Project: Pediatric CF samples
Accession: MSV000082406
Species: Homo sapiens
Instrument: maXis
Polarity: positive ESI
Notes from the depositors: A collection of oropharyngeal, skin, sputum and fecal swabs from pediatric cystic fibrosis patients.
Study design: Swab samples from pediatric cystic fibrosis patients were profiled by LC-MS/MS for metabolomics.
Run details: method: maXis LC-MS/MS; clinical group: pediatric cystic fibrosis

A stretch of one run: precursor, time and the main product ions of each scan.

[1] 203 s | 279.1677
    223.9976 (5)
    219.0354 (5)
    205.0731 (8)
    176.0623 (5)
    171.0002 (4)
    158.0124 (5)
    136.0528 (9)
    121.0802 (8)
    120.0760 (100)
    114.9652 (5)
    103.0879 (5)
    103.0503 (44)
    93.0661 (12)
    84.9530 (4)

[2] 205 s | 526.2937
    526.2956 (100)
    383.2024 (27)
    337.0985 (34)
    265.1234 (26)
    225.1184 (19)
    197.1238 (20)
    187.1085 (51)
    183.1150 (28)
    181.0424 (24)
    163.0731 (19)
    149.0562 (21)
    146.0662 (19)
    136.0607 (34)
    129.0988 (24)

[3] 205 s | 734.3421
    734.3366 (100)
    732.2344 (9)
    731.3451 (9)
    702.3326 (10)
    653.6688 (9)
    651.2808 (9)
    628.7905 (10)
    466.1880 (9)
    465.1893 (10)
    420.6945 (8)
    336.1506 (9)
    294.1780 (20)
    228.1387 (10)
    204.0985 (10)

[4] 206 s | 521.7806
    520.2319 (12)
    448.2484 (13)
    413.2251 (16)
    398.7235 (28)
    338.1096 (14)
    337.1023 (100)
    281.1367 (12)
    247.1029 (12)
    219.1066 (12)
    215.1383 (13)
    204.0993 (13)
    136.0723 (41)
    129.0981 (16)
    86.0912 (25)

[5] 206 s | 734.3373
    734.3370 (100)
    732.0011 (4)
    730.4054 (5)
    708.4155 (4)
    702.3315 (7)
    647.3524 (4)
    569.3257 (5)
    497.2502 (4)
    486.2507 (4)
    465.2096 (4)
    336.1581 (5)
    259.1469 (4)
    240.1265 (4)
    129.0967 (14)

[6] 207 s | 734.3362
    734.3364 (100)
    731.3860 (3)
    726.3297 (3)
    725.3255 (3)
    702.8342 (3)
    702.3297 (4)
    516.3115 (4)
    423.2255 (5)
    355.1541 (3)
    294.1758 (7)
    244.1248 (3)
    240.1300 (4)
    181.0518 (3)
    129.0977 (10)

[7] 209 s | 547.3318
    544.7753 (6)
    338.1107 (15)
    337.1031 (100)
    268.0799 (7)
    254.1579 (6)
    233.1058 (7)
    233.0737 (17)
    201.1183 (13)
    183.0708 (7)
    173.1240 (14)
    159.0767 (14)
    149.0578 (7)
    145.0594 (8)
    86.0942 (7)

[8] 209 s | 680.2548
    367.1444 (4)
    366.1375 (22)
    365.1342 (100)
    338.1059 (14)
    337.1025 (59)
    201.1209 (2)

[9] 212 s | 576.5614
    459.2743 (14)
    366.1418 (11)
    365.1375 (47)
    338.1069 (23)
    337.1032 (100)
    285.1532 (10)
    272.1693 (11)
    265.1437 (12)
    261.1069 (14)
    155.0836 (11)
    133.0816 (15)
    107.0671 (10)
    86.0948 (10)
    84.0775 (10)

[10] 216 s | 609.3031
    559.2892 (2)
    366.1361 (4)
    365.1351 (12)
    338.1124 (3)
    293.1326 (4)
    268.1581 (11)
    267.1539 (100)
    235.1073 (4)
    120.0765 (2)

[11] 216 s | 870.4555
    870.4576 (77)
    739.3640 (13)
    721.3624 (16)
    640.2947 (20)
    630.3331 (10)
    629.3302 (34)
    628.3311 (100)
    622.2864 (8)
    611.3181 (8)
    498.2401 (9)
    497.2329 (13)
    398.1660 (29)
    285.1483 (8)
    160.0365 (9)

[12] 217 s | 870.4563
    870.4551 (70)
    740.3627 (18)
    739.3597 (31)
    721.3480 (21)
    640.2939 (23)
    630.3394 (10)
    629.3354 (27)
    628.3268 (100)
    623.2800 (9)
    622.2759 (10)
    497.2348 (23)
    398.1624 (49)
    287.1320 (10)
    243.1282 (10)
